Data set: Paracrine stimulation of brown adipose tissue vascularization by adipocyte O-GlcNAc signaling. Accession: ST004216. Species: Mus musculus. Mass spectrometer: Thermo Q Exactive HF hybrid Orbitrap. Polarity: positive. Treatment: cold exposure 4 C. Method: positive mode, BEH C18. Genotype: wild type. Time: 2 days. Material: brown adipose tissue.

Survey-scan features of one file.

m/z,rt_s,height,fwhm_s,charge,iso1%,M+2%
134.9966,480,9.2e5,26,-,-,-
399.1225,480,4.8e5,4,1,29,-
245.1747,481,1.9e6,4,1,13,-
267.1565,481,1.6e6,3,1,14,-
259.1903,481,9.4e5,4,1,14,-
227.1643,481,7.9e5,4,1,13,-
167.1432,481,3.9e5,4,-,-,-
209.1538,481,3.4e5,3,-,-,-
115.0367,482,4.1e5,13,-,-,-
137.1326,482,4.0e5,3,-,-,-
237.1460,482,1.2e6,3,-,-,-
215.1643,482,6.2e5,3,-,-,-
155.1432,482,5.0e5,3,-,-,-
328.2302,482,3.6e5,3,-,-,-
251.1253,483,1.3e6,2,1,13,-
432.2380,483,1.1e6,5,1,27,-
460.2696,483,6.7e5,5,-,-,-
158.9725,483,4.7e5,112,-,-,-
143.9591,484,2.5e6,4,-,-,-
314.2688,484,5.6e5,4,1,20,-
437.1935,485,4.0e6,5,1,26,3
251.0703,485,2.8e6,3,1,16,-
370.2011,485,2.2e6,4,1,26,-
342.1699,485,1.9e6,3,1,22,-
311.1277,485,9.8e5,4,1,23,-
223.0755,485,8.0e5,3,-,-,-
363.0992,485,5.3e5,4,1,22,-
150.1126,486,2.5e6,21,-,-,-
149.0963,486,1.6e6,3,1,12,-
309.2060,486,8.7e5,3,1,22,-
453.1676,486,4.4e5,5,1,25,-
236.0883,486,3.7e5,3,-,-,-
331.1878,486,3.3e5,2,-,-,-
237.1461,486,8.3e5,3,-,-,-
143.9591,487,2.7e6,2,-,-,-
344.1888,487,4.0e5,3,-,-,-
179.0229,487,3.8e5,195,-,-,-
141.9588,487,5.2e6,18,-,-,-
87.0805,487,3.0e6,6,-,-,-
140.9618,487,2.5e6,7,-,-,-
125.9864,487,1.6e6,13,-,-,-
270.2427,487,1.1e6,3,-,-,-
304.2302,488,7.5e5,3,-,-,-
100.9569,488,5.8e5,156,-,-,-
292.2243,488,5.2e5,3,-,-,-
79.5591,488,5.1e6,3,-,-,-
346.3314,488,1.4e6,3,1,25,-
418.2430,488,9.0e5,3,1,24,-
268.2271,488,6.6e5,4,-,-,-
319.2536,488,6.1e5,3,-,-,-
310.2379,488,4.7e5,3,-,-,-
467.2323,488,4.1e5,2,-,-,-
126.9677,488,3.9e5,48,-,-,-
316.6860,488,3.4e5,2,-,-,-
332.2192,488,3.3e5,4,-,-,-
657.4587,489,4.4e6,2,1,34,8
79.5598,489,4.3e6,3,-,-,-
358.2342,489,3.1e6,2,1,20,-
434.2205,489,2.9e6,3,1,21,-
356.1976,489,2.5e6,3,1,20,10
339.2203,489,1.8e6,3,-,-,-
112.0749,489,1.5e6,2,-,-,-
450.1930,489,1.3e6,3,1,24,80
100.0749,489,1.3e6,3,-,-,-
381.2503,489,1.3e6,3,1,22,-
356.2760,489,1.3e6,3,1,17,-
79.8099,489,1.1e6,3,-,-,-
420.2048,489,9.7e5,3,1,17,-
319.2338,489,8.9e5,3,-,-,-
402.1942,489,8.3e5,3,1,18,-
85.0545,489,8.3e5,3,-,-,-
449.1959,489,7.5e5,3,-,-,-
79.8106,489,7.4e5,3,-,-,-
361.2839,489,6.2e5,3,-,-,-
452.2312,489,6.2e5,3,-,-,-
342.2602,489,6.0e5,3,-,-,-
85.0554,489,5.8e5,3,-,-,-
336.2509,489,5.7e5,4,-,-,-
300.2309,489,5.2e5,2,-,-,-
302.9417,489,5.0e5,3,-,-,-
449.1857,489,4.9e5,2,-,-,-
459.1933,489,4.7e5,3,-,-,-
461.1938,489,4.4e5,2,-,-,-
454.1888,489,4.2e5,3,-,-,-
418.1666,489,3.9e5,3,-,-,-
324.2492,489,3.8e5,3,-,-,-
191.1796,489,3.4e5,3,-,-,-
99.9693,490,4.1e5,100,-,-,-
359.1825,490,4.1e5,2,-,-,-
229.1411,490,5.1e6,30,-,-,-
140.9619,490,2.4e6,3,1,5,-
237.1462,491,5.5e5,2,-,-,-
288.1102,491,3.8e5,2,-,-,-
411.2717,492,1.2e6,2,1,19,-
186.1855,492,6.7e5,3,-,-,-
389.2898,492,3.5e5,2,-,-,-
258.2791,492,2.4e6,3,1,17,-
209.1539,492,4.2e5,3,-,-,-
338.2665,493,2.9e6,3,1,18,-
125.9864,493,1.6e6,2,-,-,-
298.2740,493,1.1e6,3,1,17,-
280.2634,493,5.2e5,4,-,-,-
318.2999,493,4.3e5,4,-,-,-
316.2846,494,1.7e6,3,1,17,-
327.0779,494,6.7e5,3,1,22,-
111.1170,494,2.0e6,3,1,10,-
113.0962,494,1.6e6,4,1,7,-
127.1119,494,1.2e6,3,-,-,-
95.0856,494,8.8e5,4,-,-,-
153.0887,494,6.5e5,3,-,-,-
81.0312,494,5.5e5,3,-,-,-
264.2533,494,5.2e5,3,-,-,-
228.2687,494,4.6e5,3,-,-,-
223.0638,494,4.5e5,6,-,-,-
307.0939,494,4.4e5,3,-,-,-
245.1060,494,3.9e5,3,-,-,-
167.1620,494,3.8e5,3,-,-,-
295.2267,495,3.7e5,14,1,23,-
125.9864,495,1.6e6,6,-,-,-
291.1953,496,3.0e6,3,1,22,-
300.2895,496,1.8e6,3,1,22,-
331.1877,496,1.7e6,3,1,18,-
214.2530,496,5.6e5,3,-,-,-
165.0547,496,5.2e5,3,-,-,-
253.1435,496,4.8e5,3,-,-,-
142.1592,496,4.2e5,3,-,-,-
116.9860,497,4.7e6,9,-,-,-
415.2113,497,4.5e6,3,1,24,4
437.1934,497,4.1e6,3,1,26,3
432.2380,497,2.1e6,3,1,23,-
257.1511,497,1.2e6,3,1,17,-
149.0962,497,8.8e5,3,-,-,-
460.2695,497,8.4e5,3,1,27,-
221.1173,497,5.8e5,4,1,16,-
453.1674,497,4.7e5,3,1,33,-
161.0962,498,2.5e6,3,1,10,-
163.0755,498,2.4e6,3,1,11,-
299.1616,498,2.3e6,3,1,17,-
365.1357,498,1.6e6,3,1,20,-
203.1069,498,1.2e6,3,1,13,-
343.1537,498,8.8e5,3,1,18,-
293.2111,498,4.2e5,6,-,-,-
270.2427,498,3.9e5,3,-,-,-
311.2216,498,3.6e5,5,-,-,-
198.1855,498,2.0e6,4,1,12,-
220.1673,498,4.2e5,4,-,-,-
118.0864,499,1.8e6,70,-,-,-
186.9812,499,5.3e5,103,-,-,-
208.1673,499,1.5e6,2,-,-,-
143.9970,499,3.5e5,107,-,-,-
301.1772,501,4.5e6,3,1,17,-
245.1748,501,2.5e6,3,1,13,-
267.1566,501,2.0e6,3,1,13,-
107.0493,501,1.4e6,3,-,-,-
372.3107,501,6.0e5,3,-,-,-
115.0391,501,4.4e5,3,-,-,-
167.0704,501,3.7e5,3,-,-,-
363.1477,501,3.5e5,3,-,-,-
335.2189,501,3.3e5,4,1,23,-
286.2740,502,1.5e6,3,1,16,-
271.1668,502,8.1e5,3,-,-,-
440.3371,502,5.0e5,6,1,35,-
336.2508,502,3.7e5,4,-,-,-
415.2115,502,2.8e6,4,1,25,-
437.1935,502,2.5e6,4,-,-,-
316.2845,502,2.3e6,2,1,19,-
338.2664,502,2.2e6,3,1,19,-
125.9864,502,1.6e6,3,-,-,-
298.2739,502,8.2e5,2,1,18,-
270.2427,502,3.4e5,4,-,-,-
337.2348,503,4.0e5,3,-,-,-
294.2427,504,1.0e6,5,1,18,-
163.1119,504,4.9e5,12,-,-,-
316.2246,504,4.2e5,3,1,20,-
219.1745,504,1.2e6,3,1,17,-
145.9546,504,1.1e6,68,-,-,-
373.2736,504,3.7e5,3,1,30,-
141.9588,505,4.8e6,6,-,-,-
116.9860,505,4.8e6,4,-,-,-
360.1805,506,5.0e6,4,1,22,2
105.0336,506,2.0e6,4,1,7,-
388.2118,506,1.9e6,4,1,23,-
239.1619,506,1.5e6,3,1,12,-
199.1695,506,1.2e6,3,-,-,-
381.1098,506,6.4e5,3,1,18,-
277.0859,506,5.0e5,3,-,-,-
220.5728,506,4.6e5,3,-,-,-
707.2826,506,4.2e5,3,1,48,-
125.9864,506,1.8e6,6,-,-,-
181.1589,506,1.0e6,4,1,12,-
182.9854,507,5.2e5,103,-,-,-
263.1618,508,3.9e6,3,1,15,-
223.1694,508,2.1e6,3,1,15,-
241.1800,508,2.0e6,3,1,15,-
163.1483,508,1.7e6,3,1,11,-
258.2064,508,9.8e5,3,1,18,-
325.1322,508,5.0e5,2,-,-,-
205.1590,508,4.4e5,3,-,-,-
278.2478,508,2.7e6,4,1,19,-
398.3264,508,8.3e5,3,1,22,-
277.1199,508,7.1e5,3,-,-,-
252.1959,508,4.4e5,3,-,-,-
248.2009,508,3.3e5,2,-,-,-
263.2006,509,6.9e5,3,-,-,-
300.2896,509,1.1e6,3,1,19,-
416.3371,510,4.6e5,3,-,-,-
106.0864,511,8.9e5,41,-,-,-
422.3266,511,3.6e5,3,-,-,-
203.1433,511,3.5e5,4,-,-,-
229.1412,511,5.1e6,6,-,-,-
269.2476,511,4.6e5,3,-,-,-
75.0442,512,3.9e6,18,-,-,-
311.2581,512,3.3e6,3,1,21,-
347.2791,512,2.9e6,3,1,18,-
353.2088,512,1.7e6,3,1,16,-
360.3108,512,1.5e6,3,1,23,-
353.1999,512,1.3e6,3,1,18,-
579.2934,512,1.2e6,3,1,29,-
183.1382,512,1.1e6,3,-,-,-
223.0967,512,1.1e6,3,-,-,-
371.1727,512,1.1e6,3,1,22,47
369.1723,512,1.1e6,3,-,-,-
201.1489,512,8.6e5,3,-,-,-
615.3868,512,7.8e5,2,1,27,-
651.4812,512,6.7e5,2,-,-,-
316.1796,512,6.6e5,2,-,-,-
261.2214,512,6.5e5,3,-,-,-
145.1225,512,6.3e5,3,-,-,-
169.1225,512,6.3e5,3,-,-,-
399.2054,512,5.9e5,3,-,-,-
165.1276,512,5.8e5,3,-,-,-
187.1332,512,5.6e5,3,-,-,-
95.0857,512,5.6e5,3,-,-,-
368.1753,512,5.3e5,3,-,-,-
215.1644,512,5.3e5,3,-,-,-
285.1672,512,5.2e5,3,-,-,-
153.1276,512,4.6e5,3,-,-,-
334.2265,512,4.2e5,2,-,-,-
369.2485,512,4.2e5,3,-,-,-
371.2104,512,4.1e5,2,-,-,-
123.1170,512,3.9e5,3,-,-,-
385.2262,512,3.9e5,2,-,-,-
167.1433,512,3.7e5,3,-,-,-
400.1908,512,3.6e5,2,-,-,-
147.1171,512,3.5e5,3,-,-,-
329.2686,512,3.5e5,2,-,-,-
135.1170,512,3.4e5,3,-,-,-
173.9850,513,1.1e6,145,-,-,-
381.0843,513,3.9e5,3,-,-,-
269.2113,513,3.4e5,4,-,-,-
294.2428,513,1.0e6,4,-,-,-
374.3629,513,5.6e5,3,-,-,-
316.2247,513,5.1e5,3,-,-,-
259.1905,514,1.0e6,6,-,-,-
281.1723,514,6.3e5,5,-,-,-
288.2533,514,1.0e6,3,-,-,-
267.1721,514,7.8e5,3,-,-,-
243.1269,514,3.4e5,3,-,-,-
415.2116,515,5.2e5,3,-,-,-
448.3425,516,3.4e6,3,1,27,-
184.9858,516,1.3e6,98,-,-,-
98.9615,516,1.3e6,367,-,-,-
149.0268,516,3.4e5,5,-,-,-
324.2170,516,4.1e6,3,1,19,8
200.2013,516,2.0e6,3,-,-,-
121.0286,516,9.9e5,3,-,-,-
270.2430,516,5.0e5,3,-,-,-
363.3106,516,5.0e5,3,1,26,-
151.0278,516,4.5e5,3,-,-,-
579.2935,517,3.2e6,3,1,31,-
163.0392,517,1.6e6,3,1,10,-
317.1150,517,1.5e6,3,1,19,-
181.0498,517,1.4e6,3,-,-,-
363.1116,517,8.8e5,3,-,-,-
285.1672,517,7.2e5,3,-,-,-
379.0841,517,6.8e5,3,-,-,-
129.9799,517,6.5e5,125,-,-,-
381.0844,517,6.2e5,3,-,-,-
177.9808,517,6.2e5,140,-,-,-
132.9831,517,5.3e5,132,-,-,-
442.3530,517,4.6e5,5,1,34,-
197.5808,517,4.2e5,3,-,-,-
149.0272,517,4.1e5,3,-,-,-
347.1339,517,3.7e5,3,-,-,-
75.2840,517,3.6e5,3,-,-,-
378.0871,517,3.5e5,3,-,-,-
320.2560,517,5.0e6,5,1,18,-
141.9588,517,5.0e6,18,-,-,-
298.2741,517,4.0e6,4,1,21,-
140.9619,517,2.8e6,28,-,-,-
125.9864,517,1.8e6,9,-,-,-
286.3105,517,1.0e6,3,-,-,-
263.2370,517,6.2e5,5,1,23,-
248.2011,517,3.5e5,2,-,-,-
75.0442,518,4.0e6,6,-,-,-
175.9855,518,1.5e6,124,-,-,-
277.2164,518,9.6e5,3,1,21,-
251.2008,518,5.7e5,3,-,-,-
212.2012,518,4.4e6,3,1,15,-
356.3523,518,1.9e6,5,1,25,-
234.1830,518,9.5e5,3,-,-,-
256.2273,518,6.6e5,3,-,-,-
244.2273,518,4.2e5,3,-,-,-
383.2041,519,1.3e6,3,1,21,-
361.2221,519,9.5e5,3,-,-,-
219.1746,519,6.0e5,4,-,-,-
110.0088,519,4.0e5,95,-,-,-
378.2487,519,3.5e5,3,-,-,-
150.1127,519,2.9e6,32,-,-,-
242.2844,519,1.3e6,3,1,17,-
227.2008,519,9.1e5,2,-,-,-
328.3210,519,7.0e5,3,-,-,-
285.2424,519,4.5e5,5,1,22,-
267.1928,519,3.7e5,2,-,-,-
209.1902,519,3.3e5,3,-,-,-
271.2268,520,7.0e5,5,1,20,-
293.2085,520,6.7e5,5,-,-,-
265.1771,520,6.1e5,4,-,-,-
253.2164,520,3.6e5,5,-,-,-
223.1864,521,8.8e5,3,-,-,-
273.1850,521,6.7e5,3,-,-,-
284.1533,521,5.0e5,3,-,-,-
243.1955,521,4.4e5,4,-,-,-
278.2479,521,4.4e6,6,1,18,-
143.9592,521,2.8e6,39,-,-,-
284.2584,521,7.6e5,3,1,20,-
221.0846,521,5.5e5,3,-,-,-
261.2213,521,4.4e5,6,-,-,-
306.2402,521,3.8e5,2,-,-,-
224.2011,522,6.4e5,3,1,15,-
163.0607,522,3.4e5,3,-,-,-
142.0351,522,3.6e5,96,-,-,-
360.3624,523,3.7e5,3,-,-,-
150.1127,523,3.0e6,5,-,-,-
140.9619,523,2.7e6,7,-,-,-
334.2142,523,6.7e5,6,-,-,-
400.3421,524,2.9e6,3,1,25,-
341.3162,524,1.0e6,6,1,22,-
172.9881,524,5.1e5,93,-,-,-
75.0442,525,4.4e6,2,-,-,-
101.0963,525,2.0e6,15,-,-,-
130.9877,525,1.3e6,145,-,-,-
255.2319,525,1.5e6,3,1,15,-
263.2369,525,6.3e5,3,1,20,-
237.2214,525,3.5e5,3,-,-,-
343.3318,525,3.3e5,3,-,-,-
301.2161,526,4.0e6,3,1,25,-
341.2086,526,1.6e6,3,1,22,-
134.9966,526,9.1e5,16,-,-,-
283.2055,526,4.1e5,3,-,-,-
96.9720,526,3.4e5,108,-,-,-
219.1745,526,8.4e5,3,1,17,-
314.3053,526,6.6e5,4,-,-,-
265.1774,528,3.4e6,3,1,16,-
243.1956,528,1.3e6,3,-,-,-
225.1851,528,8.8e5,3,-,-,-
183.1746,528,8.1e5,3,-,-,-
260.2221,528,7.1e5,3,-,-,-
207.1746,528,5.5e5,3,-,-,-
165.1640,528,4.3e5,3,-,-,-
321.1485,528,4.3e5,3,-,-,-
327.1478,528,3.9e5,3,-,-,-
273.2061,529,3.8e5,2,-,-,-
310.2376,529,5.2e6,2,1,19,-
315.1930,529,2.7e6,2,1,19,-
107.0493,529,2.4e6,2,1,7,-
181.0861,529,8.4e5,2,-,-,-
237.1487,529,3.4e5,2,-,-,-
125.9864,530,1.6e6,12,1,4,-
300.2895,530,9.6e5,3,1,20,-
309.2423,530,5.1e5,3,-,-,-
227.1643,530,4.3e5,3,-,-,-
271.2267,530,4.0e5,4,-,-,-
322.2714,530,3.7e5,5,-,-,-
150.1127,531,3.5e6,13,-,-,-
295.2267,531,2.8e6,6,1,20,-
335.2190,531,1.7e6,5,1,16,-
277.2162,531,1.4e6,3,1,21,-
317.2086,531,1.0e6,6,-,-,-
444.3684,531,8.2e5,3,1,32,-
312.2531,531,4.6e5,4,-,-,-
255.2319,532,1.8e6,3,1,17,-
252.1958,532,5.1e5,2,-,-,-
237.2213,532,4.3e5,3,-,-,-
206.1667,532,4.1e5,3,-,-,-
257.1511,532,4.0e5,3,-,-,-
304.2481,533,4.4e6,3,1,17,-
111.1170,533,3.6e6,3,1,8,-
287.2216,533,2.0e6,5,1,17,-
332.2794,533,8.7e5,3,1,20,-
214.2167,533,8.2e5,3,-,-,-
227.2007,533,3.4e5,3,-,-,-
140.9619,534,2.8e6,30,-,-,-
297.2036,534,2.3e6,2,1,16,-
275.2217,534,9.9e5,2,-,-,-
257.2112,534,6.8e5,2,-,-,-
357.2787,534,1.1e6,3,-,-,-
314.3417,535,5.5e5,3,-,-,-
410.3266,535,3.5e5,2,-,-,-
403.2327,536,3.7e6,2,1,22,-
